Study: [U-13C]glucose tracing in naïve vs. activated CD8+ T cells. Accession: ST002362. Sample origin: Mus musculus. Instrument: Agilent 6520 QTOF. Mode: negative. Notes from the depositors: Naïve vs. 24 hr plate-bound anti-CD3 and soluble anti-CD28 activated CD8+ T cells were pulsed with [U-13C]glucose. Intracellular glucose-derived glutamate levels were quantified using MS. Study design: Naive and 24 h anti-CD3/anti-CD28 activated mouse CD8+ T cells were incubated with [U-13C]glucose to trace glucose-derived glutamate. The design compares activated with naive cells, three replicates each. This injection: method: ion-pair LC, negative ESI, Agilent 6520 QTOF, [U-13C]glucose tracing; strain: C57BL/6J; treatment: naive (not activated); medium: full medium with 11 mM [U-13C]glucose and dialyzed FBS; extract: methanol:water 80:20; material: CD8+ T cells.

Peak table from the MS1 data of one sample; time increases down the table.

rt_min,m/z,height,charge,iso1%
3.83,327.014,1.5e3,-,-
3.83,445.020,1.4e3,-,-
3.83,255.005,1.4e3,-,-
3.83,193.001,1.3e3,-,-
3.83,557.025,1.2e3,-,-
3.83,293.004,1.1e3,-,-
3.83,607.031,1.1e3,-,-
3.83,273.018,1.8e3,-,-
3.83,313.020,1.4e3,-,-
3.84,345.011,1.6e3,-,-
3.84,451.027,1.5e3,-,-
3.84,287.009,1.5e3,-,-
3.84,509.026,1.4e3,-,-
3.84,253.006,1.4e3,-,-
3.84,517.023,1.4e3,-,-
3.84,631.026,1.2e3,-,-
3.84,217.025,1.8e3,-,-
3.84,469.027,1.5e3,-,-
3.85,331.019,2.1e3,-,-
3.85,369.020,1.6e3,-,-
3.85,545.033,1.4e3,1,24
3.85,543.029,1.1e3,-,-
3.85,319.015,1.4e3,-,-
3.85,159.033,1.3e3,-,-
3.85,569.032,1.1e3,-,-
3.85,579.031,1.1e3,-,-
3.85,431.022,2.1e3,-,-
3.85,303.009,1.9e3,-,-
3.85,461.023,1.5e3,-,-
3.85,415.016,1.4e3,-,-
3.85,255.013,1.4e3,-,-
3.85,515.028,1.1e3,-,-
3.86,417.014,2.1e3,-,-
3.86,321.013,2.0e3,-,-
3.86,181.005,1.7e3,-,-
3.86,371.014,1.4e3,-,-
3.86,211.000,1.1e3,-,-
3.86,217.023,2.0e3,-,-
3.86,253.001,1.7e3,-,-
3.86,489.026,1.4e3,-,-
3.86,451.020,1.4e3,-,-
3.86,475.019,1.4e3,-,-
3.86,443.023,1.4e3,-,-
3.86,601.032,1.1e3,-,-
3.87,189.039,1.9e3,-,-
3.87,251.005,1.3e3,-,-
3.87,549.028,1.2e3,-,-
3.87,567.024,1.1e3,-,-
3.87,319.010,1.9e3,-,-
3.87,343.013,1.8e3,-,-
3.87,173.031,1.5e3,-,-
3.87,182.998,1.3e3,-,-
3.88,331.015,1.9e3,-,-
3.88,236.098,1.8e3,-,-
3.88,301.010,1.6e3,-,-
3.88,385.017,1.6e3,-,-
3.88,505.023,1.5e3,-,-
3.88,411.017,1.5e3,-,-
3.88,469.022,1.3e3,-,-
3.88,239.005,1.2e3,-,-
3.88,221.003,1.1e3,-,-
3.88,325.013,1.6e3,-,-
3.88,485.026,1.3e3,-,-
3.88,541.024,1.3e3,-,-
3.88,243.000,1.2e3,-,-
3.88,525.032,1.1e3,-,-
3.88,216.048,1.1e3,-,-
3.89,435.021,1.6e3,-,-
3.89,353.008,1.2e3,-,-
3.89,245.000,2.5e3,-,-
3.89,305.017,1.8e3,-,-
3.89,447.029,1.3e3,-,-
3.89,229.004,1.3e3,-,-
3.89,271.007,1.2e3,-,-
3.89,101.023,1.5e3,-,-
3.89,121.027,1.4e3,-,-
3.89,191.015,1.3e3,-,-
3.89,509.033,1.2e3,-,-
3.90,331.012,1.9e3,-,-
3.90,315.014,1.4e3,-,-
3.90,521.024,1.2e3,-,-
3.90,373.013,2.5e3,-,-
3.90,299.018,2.4e3,-,-
3.90,359.012,1.8e3,-,-
3.90,445.024,1.8e3,-,-
3.90,226.012,1.6e3,-,-
3.90,230.057,1.5e3,-,-
3.90,247.004,1.3e3,-,-
3.90,603.031,1.1e3,-,-
3.91,285.005,3.6e3,-,-
3.91,291.011,2.5e3,-,-
3.91,277.004,2.0e3,-,-
3.91,415.019,1.6e3,-,-
3.91,313.018,1.5e3,-,-
3.91,221.000,1.2e3,-,-
3.91,188.055,1.1e3,-,-
3.91,323.014,2.5e3,-,-
3.91,249.002,2.4e3,-,-
3.91,305.013,1.7e3,-,-
3.91,441.020,1.7e3,-,-
3.91,283.009,1.6e3,-,-
3.91,409.019,1.5e3,-,-
3.91,487.022,1.5e3,-,-
3.91,182.995,1.4e3,-,-
3.91,263.011,1.4e3,-,-
3.91,370.130,1.3e3,-,-
3.91,631.016,1.2e3,-,-
3.91,539.034,1.1e3,-,-
3.91,253.002,2.0e3,-,-
3.91,173.009,1.8e3,-,-
3.91,513.029,1.7e3,-,-
3.91,447.020,1.6e3,1,23
3.91,467.018,1.6e3,-,-
3.91,345.018,1.6e3,-,-
3.91,411.012,1.5e3,-,-
3.91,555.030,1.3e3,-,-
3.91,593.032,1.1e3,-,-
3.91,567.031,1.1e3,-,-
3.92,261.081,2.3e3,-,-
3.92,279.049,2.2e3,-,-
3.92,355.014,2.2e3,-,-
3.92,269.005,2.0e3,-,-
3.92,218.079,1.8e3,-,-
3.92,166.015,1.6e3,-,-
3.92,307.011,1.5e3,-,-
3.92,327.012,1.5e3,-,-
3.92,525.027,1.4e3,-,-
3.92,515.032,1.3e3,-,-
3.92,559.030,1.2e3,-,-
3.92,529.028,1.2e3,-,-
3.92,135.008,1.1e3,-,-
3.92,557.030,1.1e3,-,-
3.92,391.014,1.9e3,-,-
3.92,429.021,1.7e3,-,-
3.92,329.010,1.6e3,-,-
3.92,191.018,1.5e3,-,-
3.92,493.025,1.4e3,-,-
3.92,571.035,1.3e3,-,-
3.92,188.059,1.2e3,-,-
3.92,619.033,1.1e3,-,-
3.93,261.077,2.5e3,-,-
3.93,273.021,2.2e3,-,-
3.93,431.018,2.2e3,-,-
3.93,413.024,1.9e3,1,29
3.93,313.013,1.7e3,-,-
3.93,281.014,1.7e3,-,-
3.93,439.021,1.7e3,-,-
3.93,287.013,1.6e3,-,-
3.93,289.011,1.6e3,-,-
3.93,231.017,1.5e3,-,-
3.93,228.068,1.5e3,-,-
3.93,453.018,1.5e3,-,-
3.93,459.023,1.5e3,-,-
3.93,193.003,1.4e3,-,-
3.93,571.031,1.4e3,-,-
3.93,533.029,1.4e3,-,-
3.93,561.032,1.2e3,-,-
3.93,597.030,1.2e3,-,-
3.93,583.028,1.1e3,-,-
3.93,293.017,1.1e3,-,-
3.93,258.082,3.6e3,-,-
3.93,455.023,1.8e3,-,-
3.93,232.086,1.6e3,-,-
3.93,475.023,1.4e3,-,-
3.93,497.029,1.4e3,-,-
3.93,201.000,1.4e3,-,-
3.93,199.020,1.3e3,-,-
3.93,194.993,2.7e3,-,-
3.93,367.012,2.5e3,-,-
3.93,531.016,1.7e3,-,-
3.93,377.018,1.7e3,-,-
3.93,469.025,1.7e3,-,-
3.93,329.015,1.4e3,-,-
3.93,133.010,1.4e3,-,-
3.93,140.990,1.2e3,-,-
3.93,181.004,1.2e3,-,-
3.93,587.034,1.2e3,-,-
3.94,164.012,3.1e3,-,-
3.94,189.052,2.9e3,-,-
3.94,173.042,2.1e3,-,-
3.94,331.019,2.1e3,-,-
3.94,295.021,1.8e3,-,-
3.94,427.023,1.6e3,-,-
3.94,301.015,1.6e3,-,-
3.94,443.020,1.3e3,-,-
3.94,131.032,1.3e3,-,-
3.94,503.026,1.3e3,-,-
3.94,595.030,1.2e3,-,-
3.94,541.031,1.2e3,-,-
3.94,449.019,2.0e3,-,-
3.94,273.016,2.0e3,-,-
3.94,423.015,1.9e3,-,-
3.94,385.012,1.9e3,-,-
3.94,581.022,1.3e3,-,-
3.94,547.031,1.2e3,-,-
3.95,337.020,1.9e3,-,-
3.95,223.012,1.8e3,-,-
3.95,251.009,1.7e3,-,-
3.95,333.014,1.7e3,-,-
3.95,365.020,1.6e3,-,-
3.95,218.997,1.6e3,-,-
3.95,389.016,1.5e3,-,-
3.95,411.017,1.5e3,-,-
3.95,180.997,1.5e3,-,-
3.95,371.018,1.5e3,-,-
3.95,445.025,1.8e3,-,-
3.95,495.031,1.5e3,-,-
3.95,401.024,1.4e3,-,-
3.95,453.026,1.3e3,-,-
3.95,539.026,1.3e3,-,-
3.95,565.032,1.2e3,-,-
3.95,275.169,1.1e3,-,-
3.95,145.004,3.1e3,-,-
3.95,331.014,2.1e3,-,-
3.95,343.011,1.9e3,-,-
3.95,429.025,1.7e3,-,-
3.95,345.016,1.6e3,-,-
3.95,407.016,1.5e3,-,-
3.95,545.029,1.4e3,-,-
3.95,96.968,1.1e3,-,-
3.96,437.021,2.0e3,-,-
3.96,383.018,1.7e3,1,34
3.96,265.006,1.7e3,-,-
3.96,527.033,1.5e3,-,-
3.96,325.013,1.5e3,-,-
3.96,213.004,1.4e3,-,-
3.96,471.025,1.4e3,-,-
3.96,509.026,1.3e3,-,-
3.96,549.026,1.2e3,-,-
3.96,535.025,1.1e3,-,-
3.96,419.021,1.8e3,-,-
3.96,217.024,1.7e3,-,-
3.96,237.007,1.6e3,-,-
3.96,321.010,1.6e3,-,-
3.96,331.019,1.5e3,-,-
3.96,447.023,1.3e3,-,-
3.96,551.035,1.2e3,-,-
3.97,375.013,1.9e3,1,26
3.97,455.018,1.8e3,-,-
3.97,451.023,1.6e3,-,-
3.97,353.014,1.5e3,-,-
3.97,483.023,1.5e3,-,-
3.97,443.024,1.4e3,-,-
3.97,491.029,1.3e3,-,-
3.97,485.020,1.3e3,-,-
3.97,533.026,1.3e3,-,-
3.97,537.027,1.2e3,-,-
3.97,253.001,2.3e3,-,-
3.97,335.009,1.8e3,1,25
3.97,419.025,1.7e3,-,-
3.97,325.008,1.7e3,-,-
3.97,379.006,1.5e3,-,-
3.97,499.022,1.5e3,-,-
3.97,159.021,1.3e3,-,-
3.97,261.078,1.2e3,-,-
3.98,59.013,2.8e3,-,-
3.98,299.020,1.9e3,-,-
3.98,160.059,1.3e3,-,-
3.98,515.027,1.2e3,-,-
3.98,521.033,1.1e3,-,-
3.98,259.007,2.7e3,-,-
3.98,117.010,2.4e3,-,-
3.98,287.014,1.6e3,-,-
3.98,369.016,1.6e3,-,-
3.98,453.019,1.4e3,-,-
3.98,581.014,1.4e3,-,-
3.98,565.039,1.1e3,-,-
3.98,241.011,2.7e3,-,-
3.98,177.001,2.5e3,-,-
3.98,187.044,2.3e3,-,-
3.98,355.018,2.1e3,-,-
3.98,417.014,2.0e3,-,-
3.98,375.012,1.7e3,-,-
3.98,303.014,1.5e3,-,-
3.98,433.020,1.5e3,-,-
3.98,459.026,1.4e3,-,-
3.98,415.021,1.4e3,-,-
3.99,144.999,2.9e3,-,-
3.99,275.004,1.4e3,-,-
3.99,507.025,1.4e3,-,-
3.99,429.020,1.3e3,-,-
3.99,279.006,1.3e3,-,-
3.99,521.024,1.3e3,-,-
3.99,543.030,1.2e3,-,-
3.99,503.029,1.1e3,1,32
3.99,197.808,2.4e3,-,-
3.99,451.026,1.7e3,-,-
3.99,327.012,1.4e3,-,-
3.99,213.070,1.2e3,-,-
3.99,229.009,1.2e3,-,-
3.99,601.025,1.1e3,-,-
4.00,417.018,1.8e3,-,-
4.00,473.022,1.5e3,-,-
4.00,205.044,1.5e3,-,-
4.00,220.997,1.5e3,-,-
4.00,191.016,1.4e3,-,-
4.00,213.008,1.3e3,-,-
4.00,207.007,1.3e3,-,-
4.00,190.076,1.2e3,-,-
4.00,463.024,1.6e3,-,-
4.00,315.011,1.6e3,-,-
4.00,407.015,1.5e3,-,-
4.00,263.006,1.4e3,-,-
4.00,559.036,1.3e3,-,-
4.00,239.010,1.1e3,-,-
4.00,339.011,1.9e3,-,-
4.00,253.003,1.8e3,-,-
4.00,337.019,1.7e3,-,-
4.00,137.032,1.6e3,-,-
4.00,219.001,1.6e3,-,-
4.00,391.013,1.6e3,-,-
4.00,371.021,1.6e3,-,-
4.00,283.014,1.5e3,-,-
4.00,281.010,1.4e3,-,-
4.00,581.020,1.2e3,-,-
4.01,333.015,1.6e3,-,-
4.01,483.031,1.4e3,-,-
4.01,505.027,1.2e3,-,-
4.01,347.019,1.2e3,-,-
4.01,539.027,1.2e3,-,-
4.01,230.056,1.7e3,-,-
4.01,345.011,1.6e3,-,-
4.01,439.018,1.6e3,-,-
4.01,329.010,1.2e3,-,-
4.02,148.034,2.2e3,-,-
4.02,195.811,2.0e3,-,-
4.02,485.021,1.1e3,-,-
4.02,331.014,1.9e3,-,-
4.02,409.016,1.4e3,-,-
4.02,199.806,1.1e3,-,-
4.02,140.988,1.1e3,-,-
4.02,187.047,2.5e3,-,-
4.02,205.051,2.0e3,-,-
4.02,325.014,1.5e3,-,-
4.02,495.026,1.4e3,-,-
4.02,365.015,1.3e3,-,-
4.02,545.032,1.3e3,-,-
4.02,184.073,1.2e3,-,-
4.02,491.027,1.2e3,-,-
4.02,409.022,1.2e3,-,-
4.03,299.016,2.2e3,-,-
4.03,194.995,2.1e3,-,-
4.03,343.011,1.5e3,-,-
4.03,415.018,1.4e3,-,-
4.03,457.026,1.3e3,-,-
4.03,433.024,1.3e3,-,-
4.03,313.016,1.2e3,-,-
4.03,247.005,1.2e3,-,-
4.03,443.016,1.2e3,-,-
4.03,253.000,1.9e3,-,-
4.03,285.129,1.7e3,-,-
4.03,295.009,1.4e3,-,-
4.03,191.012,1.4e3,-,-
4.03,533.026,1.3e3,-,-
4.03,475.025,1.3e3,-,-
4.03,511.029,1.1e3,-,-
4.04,325.009,1.4e3,-,-
4.04,237.003,1.3e3,-,-
4.04,271.012,1.1e3,-,-
4.04,497.023,1.1e3,-,-
4.04,259.006,2.6e3,-,-
4.04,373.017,2.1e3,-,-
4.04,265.008,1.3e3,-,-
4.04,231.019,1.3e3,-,-
4.04,248.998,2.0e3,-,-
4.04,244.996,1.9e3,-,-
4.04,363.020,1.6e3,-,-
4.04,289.013,1.5e3,-,-
4.04,453.017,1.1e3,-,-
4.05,423.016,1.6e3,-,-
4.05,401.020,1.5e3,-,-
4.05,499.017,1.4e3,1,43
4.05,105.019,3.2e3,-,-
4.05,563.029,1.1e3,-,-
4.06,371.037,1.1e3,-,-
4.06,335.006,1.9e3,-,-
4.06,305.015,1.4e3,-,-
4.06,385.018,1.4e3,-,-
4.06,487.029,1.5e3,-,-
4.06,391.014,1.4e3,-,-
4.06,387.021,1.3e3,-,-
4.06,251.006,1.3e3,-,-
4.07,343.016,1.3e3,-,-
4.07,447.016,1.2e3,-,-
4.07,429.021,1.1e3,-,-
4.07,545.028,1.1e3,-,-
4.07,325.006,1.4e3,-,-
4.07,361.016,1.3e3,-,-
4.07,351.017,1.3e3,-,-
4.07,413.018,1.2e3,-,-
4.07,289.015,1.2e3,-,-
4.08,395.019,1.3e3,-,-
4.08,145.002,1.6e3,-,-
4.08,369.009,1.2e3,-,-
4.08,303.009,1.2e3,-,-
4.08,244.999,1.3e3,-,-
4.08,205.051,1.2e3,-,-
4.08,307.116,1.1e3,-,-
4.08,223.010,1.1e3,-,-
4.09,319.008,1.4e3,-,-
